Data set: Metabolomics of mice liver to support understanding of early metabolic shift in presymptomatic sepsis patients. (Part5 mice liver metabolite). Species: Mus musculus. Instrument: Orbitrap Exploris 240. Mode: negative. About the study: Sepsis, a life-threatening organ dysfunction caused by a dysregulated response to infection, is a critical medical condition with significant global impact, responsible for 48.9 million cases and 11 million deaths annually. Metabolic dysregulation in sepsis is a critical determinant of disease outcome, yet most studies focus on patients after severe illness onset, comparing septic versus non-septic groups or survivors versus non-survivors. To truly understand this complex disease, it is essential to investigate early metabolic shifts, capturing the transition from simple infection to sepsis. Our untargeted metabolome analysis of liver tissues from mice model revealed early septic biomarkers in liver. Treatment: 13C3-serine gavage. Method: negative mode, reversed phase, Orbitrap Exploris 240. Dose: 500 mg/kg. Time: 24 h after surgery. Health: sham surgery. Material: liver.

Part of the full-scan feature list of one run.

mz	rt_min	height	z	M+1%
530.866	8.03	6.8e4	-	-
437.222	8.03	4.8e4	-	-
624.754	8.03	3.9e4	-	-
492.195	8.05	8.9e4	-	-
194.082	8.05	7.3e4	-	-
373.953	8.05	4.1e4	-	-
243.160	8.06	1.7e5	-	-
686.752	8.06	8.4e4	-	-
191.932	8.06	6.2e4	-	-
325.907	8.06	4.6e4	-	-
484.163	8.07	4.5e4	-	-
257.919	8.07	4.4e4	-	-
747.692	8.07	4.0e4	-	-
435.206	8.09	1.0e5	-	-
601.323	8.09	1.0e5	-	-
233.861	8.09	8.7e4	-	-
482.166	8.09	5.5e4	-	-
604.792	8.09	4.1e4	-	-
294.880	8.09	3.9e4	-	-
502.224	8.10	6.5e4	-	-
321.872	8.10	4.0e4	-	-
186.934	8.10	3.9e4	-	-
334.010	8.11	1.4e5	-	-
362.049	8.11	1.4e5	-	-
227.165	8.11	1.4e5	-	-
344.038	8.11	1.3e5	-	-
382.012	8.11	1.0e5	-	-
371.983	8.11	4.3e4	-	-
342.854	8.11	3.8e4	-	-
251.938	8.11	3.7e4	-	-
316.948	8.12	1.1e5	-	-
346.054	8.12	6.0e4	-	-
404.114	8.12	5.7e4	-	-
336.026	8.12	5.3e4	-	-
309.173	8.12	4.7e4	-	-
198.932	8.12	4.7e4	-	-
390.872	8.12	3.7e4	-	-
411.305	8.13	9.2e4	-	-
754.740	8.13	5.3e4	-	-
394.817	8.13	3.9e4	-	-
229.874	8.15	8.5e4	-	-
496.790	8.15	3.8e4	-	-
102.933	8.17	9.2e4	-	-
219.951	8.17	9.1e4	-	-
446.906	8.17	6.1e4	-	-
223.901	8.18	1.2e5	-	-
114.918	8.18	1.1e5	-	-
191.860	8.18	6.5e4	-	-
241.914	8.18	4.2e4	-	-
519.778	8.18	3.7e4	-	-
240.872	8.19	1.3e5	-	-
145.924	8.19	5.8e4	-	-
165.844	8.19	4.3e4	-	-
576.862	8.19	3.9e4	-	-
83.931	8.19	3.8e4	-	-
410.812	8.19	3.7e4	-	-
724.703	8.20	6.2e4	-	-
295.137	8.20	5.1e4	-	-
104.929	8.20	4.6e4	-	-
542.822	8.21	8.0e4	-	-
316.801	8.21	6.8e4	-	-
471.837	8.21	6.3e4	-	-
205.014	8.21	6.0e4	-	-
207.968	8.21	4.5e4	-	-
432.065	8.21	3.8e4	-	-
143.932	8.21	3.7e4	-	-
242.082	8.22	5.9e4	-	-
231.871	8.22	4.2e4	-	-
210.867	8.23	6.4e4	-	-
314.848	8.23	3.9e4	-	-
437.221	8.23	3.9e4	-	-
443.831	8.24	1.2e5	-	-
302.912	8.24	5.6e4	-	-
524.775	8.24	5.6e4	-	-
204.018	8.24	5.1e4	-	-
214.880	8.24	3.9e4	-	-
187.861	8.25	9.2e4	-	-
353.849	8.25	7.0e4	-	-
339.807	8.25	6.3e4	-	-
172.894	8.25	6.1e4	-	-
534.781	8.25	5.9e4	-	-
556.817	8.25	4.6e4	-	-
489.825	8.25	4.4e4	-	-
302.874	8.25	3.8e4	-	-
622.761	8.26	6.7e4	-	-
478.777	8.26	5.8e4	-	-
598.854	8.26	4.8e4	-	-
669.749	8.26	4.0e4	-	-
470.979	8.28	1.5e5	-	-
456.006	8.28	9.1e4	-	-
102.934	8.28	7.6e4	-	-
219.951	8.28	7.1e4	-	-
171.886	8.28	4.8e4	-	-
404.846	8.29	1.5e5	-	-
601.762	8.29	8.5e4	-	-
105.017	8.29	3.8e4	-	-
378.918	8.30	1.1e5	-	-
589.762	8.30	6.6e4	-	-
349.866	8.30	5.5e4	-	-
474.781	8.30	4.1e4	-	-
